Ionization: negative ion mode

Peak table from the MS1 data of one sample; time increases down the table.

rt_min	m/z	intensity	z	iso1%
10.02	218.866	1.4e1	-	-
10.03	174.882	1.2e1	-	-
10.03	143.873	8.0e0	-	-
10.03	539.183	4.1e0	-	-
10.04	609.272	2.7e1	-	-
10.05	486.287	2.9e1	-	-
10.05	532.285	2.6e1	-	-
10.05	125.879	2.6e1	-	-
10.05	777.289	1.5e1	-	-
10.05	272.793	1.2e1	-	-
10.05	458.167	1.0e1	-	-
10.05	419.206	9.1e0	-	-
10.05	126.932	7.1e0	-	-
10.05	711.344	4.3e1	-	-
10.05	188.860	6.7e0	-	-
10.05	170.878	6.1e0	-	-
10.05	182.868	5.3e0	-	-
10.06	649.314	4.8e1	-	-
10.06	713.352	1.8e1	-	-
10.06	262.864	1.2e1	-	-
10.06	339.200	1.1e1	-	-
10.06	610.290	9.1e0	-	-
10.07	774.289	4.7e1	-	-
10.07	216.854	1.2e1	-	-
10.08	183.014	1.1e1	-	-
10.09	677.367	4.7e1	-	-
10.09	584.205	2.1e1	-	-
10.09	136.895	1.3e1	-	-
10.10	405.272	1.8e1	-	-
10.10	650.299	1.5e1	-	-
10.10	134.893	2.4e1	-	-
10.10	127.876	1.9e1	-	-
10.10	101.940	1.4e1	-	-
10.10	773.300	6.4e0	-	-
10.11	102.949	3.3e1	-	-
10.11	585.194	1.7e1	-	-
10.11	173.875	1.7e1	-	-
10.11	199.858	1.2e1	-	-
10.11	200.856	1.0e1	-	-
10.12	125.930	2.1e1	-	-
10.13	114.936	1.9e1	-	-
10.13	103.920	1.8e1	-	-
10.13	486.281	1.8e1	-	-
10.13	146.935	1.6e1	-	-
10.14	774.285	4.2e1	-	-
10.14	137.009	2.9e1	-	-
10.15	864.263	6.1e0	-	-
10.16	728.265	7.0e0	-	-
10.16	144.921	2.3e1	-	-
10.16	459.231	1.4e1	-	-
10.16	206.980	1.2e1	-	-
10.16	569.241	1.2e1	-	-
10.17	134.896	2.7e1	-	-
10.18	118.922	1.5e1	-	-
10.18	112.995	4.1e0	-	-
10.19	146.939	1.9e1	-	-
10.19	160.848	1.4e1	-	-
10.20	125.878	2.5e1	-	-
10.20	117.932	2.4e1	-	-
10.20	145.929	1.4e1	-	-
10.20	141.867	1.0e1	-	-
10.20	178.980	6.8e0	-	-
10.21	570.249	4.1e0	-	-
10.21	170.836	1.1e1	-	-
10.22	584.191	2.4e1	-	-
10.22	119.918	4.1e0	-	-
10.23	101.938	1.3e1	-	-
10.23	122.896	5.1e0	-	-
10.24	167.879	7.1e0	-	-
10.25	486.274	2.5e1	-	-
10.25	677.378	2.1e1	-	-
10.25	405.263	1.6e1	-	-
10.25	174.874	1.3e1	-	-
10.25	157.868	1.2e1	-	-
10.25	539.202	6.1e0	-	-
10.26	649.303	2.2e1	-	-
10.26	206.977	1.3e1	-	-
10.26	135.900	9.7e0	-	-
10.27	144.927	2.0e1	-	-
10.27	199.857	1.7e1	-	-
10.27	217.859	8.4e0	-	-
10.27	711.341	2.1e1	-	-
10.27	187.856	1.3e1	-	-
10.27	128.934	5.3e0	-	-
10.28	173.870	1.3e1	-	-
10.28	163.868	8.1e0	-	-
10.29	114.936	1.5e1	-	-
10.29	162.986	1.2e1	-	-
10.29	118.995	9.1e0	-	-
10.31	137.013	2.7e1	-	-
10.31	160.848	1.4e1	-	-
10.32	265.151	9.9e0	-	-
10.32	218.875	9.4e0	-	-
10.32	172.830	7.8e0	-	-
10.33	134.895	2.3e1	-	-
10.33	112.986	7.5e0	-	-
10.34	127.871	2.4e1	-	-
10.34	182.862	3.0e0	-	-
10.35	405.275	2.2e1	-	-
10.36	117.929	3.4e1	-	-
10.36	190.923	8.1e0	-	-
10.37	161.867	8.1e0	-	-
10.37	164.837	6.1e0	-	-
10.37	168.834	6.0e0	-	-
10.38	397.139	1.3e1	-	-
10.38	162.847	1.1e1	-	-
10.38	170.839	8.1e0	-	-
10.39	102.952	3.1e1	-	-
10.39	253.094	1.6e1	-	-
10.40	135.904	9.1e0	-	-
10.40	101.928	6.4e0	-	-
10.41	205.837	8.5e0	-	-
10.41	141.872	7.1e0	-	-
10.41	118.903	7.1e0	-	-
10.41	153.877	5.7e0	-	-
10.42	649.322	1.7e1	-	-
10.43	146.936	1.9e1	-	-
10.43	569.258	9.1e0	-	-
10.43	207.836	5.1e0	-	-
10.43	169.895	5.1e0	-	-
10.44	172.827	5.8e0	-	-
10.46	153.872	7.5e0	-	-
10.46	177.851	6.1e0	-	-
10.47	178.979	1.0e1	-	-
10.47	187.982	6.1e0	-	-
10.48	114.942	1.6e1	-	-
10.49	216.866	1.2e1	-	-
10.49	134.988	1.0e1	-	-
10.49	418.980	1.3e1	-	-
10.49	113.925	1.0e1	-	-
10.50	774.272	2.1e1	-	-
10.50	199.860	1.5e1	-	-
10.50	151.925	5.1e0	-	-
10.50	559.636	3.0e0	-	-
10.51	112.985	7.1e0	-	-
10.52	735.381	5.1e0	-	-
10.53	125.927	1.8e1	-	-
10.53	162.982	1.6e1	-	-
10.54	136.885	9.1e0	-	-
10.54	217.863	8.1e0	-	-
10.54	678.361	4.6e0	-	-
10.55	137.009	2.9e1	-	-
10.55	102.948	2.9e1	-	-
10.56	134.896	2.6e1	-	-
10.57	125.873	3.1e1	-	-
10.58	711.345	1.7e1	-	-
10.58	135.900	8.1e0	-	-
10.59	100.933	3.9e1	-	-
10.59	649.308	1.8e1	-	-
10.59	114.936	1.5e1	-	-
10.59	168.834	1.2e1	-	-
10.60	774.294	2.2e1	-	-
10.60	144.923	1.5e1	-	-
10.60	134.995	1.1e1	-	-
10.60	794.268	5.1e0	-	-
10.60	190.927	4.1e0	-	-
10.60	178.978	1.0e1	-	-
10.60	118.991	8.9e0	-	-
10.60	216.850	6.3e0	-	-
10.60	164.840	5.1e0	-	-
10.61	218.857	1.2e1	-	-
10.61	153.877	7.1e0	-	-
10.61	151.880	5.1e0	-	-
10.63	162.840	1.4e1	-	-
10.63	122.896	6.8e0	-	-
10.63	126.875	4.1e0	-	-
10.64	136.893	1.3e1	-	-
10.64	126.927	4.1e0	-	-
10.64	104.935	3.0e0	-	-
10.65	485.280	7.1e0	-	-
10.65	777.272	5.6e0	-	-
10.65	168.841	5.1e0	-	-
10.65	693.405	4.1e0	-	-
10.66	774.264	1.5e1	-	-
10.66	136.899	9.0e0	-	-
10.66	229.803	3.0e0	-	-
10.66	476.192	3.0e0	-	-
10.68	114.937	1.5e1	-	-
10.68	172.836	7.6e0	-	-
10.68	123.905	4.1e0	-	-
10.69	137.013	2.5e1	-	-
10.69	485.280	7.1e0	-	-
10.70	162.983	1.2e1	-	-
10.70	141.872	9.1e0	-	-
10.71	125.874	2.6e1	-	-
10.71	125.927	2.3e1	-	-
10.71	146.940	1.3e1	-	-
10.71	160.850	1.2e1	-	-
10.72	112.988	6.1e0	-	-
10.73	216.858	1.1e1	-	-
10.74	126.934	6.1e0	-	-
10.74	171.930	4.1e0	-	-
10.76	173.875	2.0e1	-	-
10.76	172.872	1.5e1	-	-
10.76	208.830	9.1e0	-	-
10.76	168.844	6.9e0	-	-
10.76	287.783	6.1e0	-	-
10.76	125.878	3.0e1	-	-
10.76	161.857	1.1e1	-	-
10.76	112.984	7.1e0	-	-
10.76	189.856	6.1e0	-	-
10.80	218.881	1.3e1	-	-
10.80	823.460	7.1e0	-	-
10.80	104.929	6.1e0	-	-
10.80	122.896	6.1e0	-	-
10.81	981.526	1.0e1	-	-
10.82	137.009	2.9e1	-	-
10.82	125.931	2.3e1	-	-
10.82	143.870	6.1e0	-	-
10.82	723.389	6.1e0	-	-
10.82	263.867	5.1e0	-	-
10.82	162.840	1.7e1	-	-
10.82	272.790	1.6e1	-	-
10.82	206.981	1.4e1	-	-
10.82	168.831	6.1e0	-	-
10.83	170.833	1.2e1	-	-
10.85	405.269	2.3e1	-	-
10.85	162.846	1.7e1	-	-
10.85	114.937	1.7e1	-	-
10.85	123.904	8.1e0	-	-
10.86	273.792	8.1e0	-	-
10.87	174.880	1.2e1	-	-
10.87	103.925	1.0e1	-	-
10.87	215.869	4.1e0	-	-
10.88	145.931	1.4e1	-	-
10.89	188.856	6.1e0	-	-
10.90	183.013	1.2e1	-	-
10.90	161.850	5.8e0	-	-
10.91	118.993	7.1e0	-	-
10.92	134.895	2.6e1	-	-
10.93	197.806	1.2e1	-	-
10.93	134.996	8.8e0	-	-
10.93	262.863	7.7e0	-	-
10.94	102.949	3.3e1	-	-
10.96	127.873	1.9e1	-	-
10.97	183.020	1.1e1	-	-
10.97	188.850	1.0e1	-	-
10.98	134.899	2.7e1	-	-
10.98	141.877	7.1e0	-	-
10.99	265.149	2.3e1	-	-
10.99	162.840	1.4e1	-	-
11.00	101.936	1.3e1	-	-
11.00	135.900	8.7e0	-	-
11.00	189.862	7.1e0	-	-
11.01	127.870	2.3e1	-	-
11.01	199.858	2.0e1	-	-
11.01	141.869	6.1e0	-	-
11.02	751.403	6.1e0	-	-
11.03	134.892	2.8e1	-	-
11.03	114.939	1.8e1	-	-
11.04	103.926	1.3e1	-	-
11.04	122.898	7.1e0	-	-
11.04	178.982	6.1e0	-	-
11.04	285.788	5.1e0	-	-
11.05	117.930	3.4e1	-	-
11.05	207.836	8.0e0	-	-
11.05	128.926	4.1e0	-	-
11.06	144.923	1.6e1	-	-
11.06	162.986	1.4e1	-	-
11.06	197.817	1.3e1	-	-
11.06	287.782	5.1e0	-	-
11.07	145.932	1.2e1	-	-
11.08	125.931	1.6e1	-	-
11.09	173.874	1.9e1	-	-
11.09	198.860	6.1e0	-	-
11.09	218.871	1.3e1	-	-
11.09	172.863	1.0e1	-	-
11.09	186.880	7.1e0	-	-
11.09	155.869	5.1e0	-	-
11.10	102.949	3.6e1	-	-
11.10	561.330	5.1e0	-	-
11.11	513.308	4.0e1	-	-
11.11	265.152	2.4e1	-	-
11.11	101.944	7.5e0	-	-
11.11	169.881	6.1e0	-	-
11.12	405.267	1.9e1	-	-
11.12	160.841	1.4e1	-	-
11.13	549.290	8.8e0	-	-
11.14	560.305	1.5e1	-	-
11.14	100.933	4.7e1	-	-
11.14	159.869	9.7e0	-	-
11.15	134.897	2.7e1	-	-
11.15	183.010	1.1e1	-	-
11.15	187.980	5.1e0	-	-
11.16	513.318	3.5e1	-	-
11.16	162.981	1.2e1	-	-
11.16	200.857	1.2e1	-	-
11.18	126.937	5.1e0	-	-
11.19	162.841	1.4e1	-	-
11.19	162.981	1.2e1	-	-
11.19	485.275	1.0e1	-	-
11.19	612.217	8.1e0	-	-
11.20	206.972	1.7e1	-	-
11.20	113.931	6.1e0	-	-
11.21	117.928	3.1e1	-	-
11.21	514.319	1.0e1	-	-
11.21	195.810	9.1e0	-	-
11.21	227.795	5.1e0	-	-
11.22	125.876	3.8e1	-	-
11.22	513.307	2.6e1	-	-
11.23	172.861	1.8e1	-	-
11.23	207.840	1.0e1	-	-
11.23	183.019	8.1e0	-	-
11.24	559.317	3.6e1	-	-
11.24	144.923	1.6e1	-	-
11.26	160.844	1.8e1	-	-
11.26	162.985	1.2e1	-	-
11.26	215.875	8.1e0	-	-
11.26	135.896	6.3e0	-	-
11.26	173.874	2.2e1	-	-
11.26	103.920	1.6e1	-	-
11.26	795.489	6.1e0	-	-
11.26	122.895	6.1e0	-	-
11.27	134.894	2.8e1	-	-
11.29	485.283	1.0e1	-	-
11.30	200.857	1.2e1	-	-
11.30	179.834	4.1e0	-	-
11.31	155.873	6.1e0	-	-
11.31	118.930	1.2e1	-	-
11.32	207.839	1.1e1	-	-
11.32	205.839	9.1e0	-	-
11.32	129.933	4.1e0	-	-
11.33	134.898	3.0e1	-	-
11.33	144.926	2.3e1	-	-
11.33	127.871	2.1e1	-	-
11.33	168.845	5.1e0	-	-
11.35	125.930	2.3e1	-	-
11.35	272.789	1.7e1	-	-
11.36	137.013	2.7e1	-	-
11.36	170.837	1.1e1	-	-
11.36	101.933	5.4e0	-	-
11.36	164.835	5.3e0	-	-
11.36	189.863	5.1e0	-	-
11.36	981.527	9.1e0	-	-
11.37	654.372	1.4e1	-	-
11.38	125.872	2.4e1	-	-
11.38	172.867	1.2e1	-	-
11.38	127.939	8.1e0	-	-
11.39	514.321	8.9e0	-	-
11.39	151.878	5.1e0	-	-
11.40	175.880	8.1e0	-	-
11.40	262.855	7.1e0	-	-
11.40	129.868	7.1e0	-	-
11.40	553.680	3.9e0	-	-
11.43	135.903	9.1e0	-	-
11.43	134.986	5.1e0	-	-
11.44	653.373	3.7e1	-	-
11.44	217.857	1.4e1	-	-
11.44	216.860	1.2e1	-	-
11.44	346.836	3.0e0	-	-
11.45	559.316	3.0e1	-	-
11.45	134.899	3.0e1	-	-
11.45	173.870	1.7e1	-	-
11.45	157.871	7.1e0	-	-
11.45	207.835	7.1e0	-	-
11.46	137.010	3.4e1	-	-
11.46	125.926	2.2e1	-	-
11.46	199.855	1.8e1	-	-
11.47	162.984	9.1e0	-	-
11.47	168.836	9.1e0	-	-
11.47	187.983	4.1e0	-	-
11.48	162.840	1.7e1	-	-
11.48	170.833	1.1e1	-	-
11.48	183.015	7.6e0	-	-
11.49	174.876	1.5e1	-	-
11.49	146.936	1.4e1	-	-
11.49	272.783	1.3e1	-	-
11.49	172.835	8.1e0	-	-
11.50	297.156	2.4e1	-	-
11.50	206.977	1.3e1	-	-
11.50	101.938	1.3e1	-	-
11.51	134.894	3.1e1	-	-
11.51	277.228	1.4e1	-	-
11.52	791.459	2.3e1	-	-
11.52	141.874	7.1e0	-	-
11.52	214.865	6.1e0	-	-
11.53	102.950	3.3e1	-	-
11.53	485.284	1.3e1	-	-
11.53	311.167	1.0e1	-	-
11.53	118.936	1.1e1	-	-
11.53	159.874	9.1e0	-	-
11.53	118.995	8.1e0	-	-
11.53	155.870	8.1e0	-	-
11.53	178.983	5.8e0	-	-
11.54	125.873	2.6e1	-	-
11.54	405.272	1.8e1	-	-
11.54	700.403	1.1e1	-	-
11.54	145.936	9.4e0	-	-
11.55	127.875	2.3e1	-	-
11.55	114.932	1.5e1	-	-
11.56	172.871	1.3e1	-	-
11.56	161.862	1.2e1	-	-
11.56	160.848	1.1e1	-	-
11.57	128.928	7.1e0	-	-
11.58	174.872	2.2e1	-	-
11.58	151.874	7.1e0	-	-
11.58	141.878	6.1e0	-	-
11.58	273.793	6.1e0	-	-
11.59	170.832	1.1e1	-	-
11.59	113.927	8.1e0	-	-
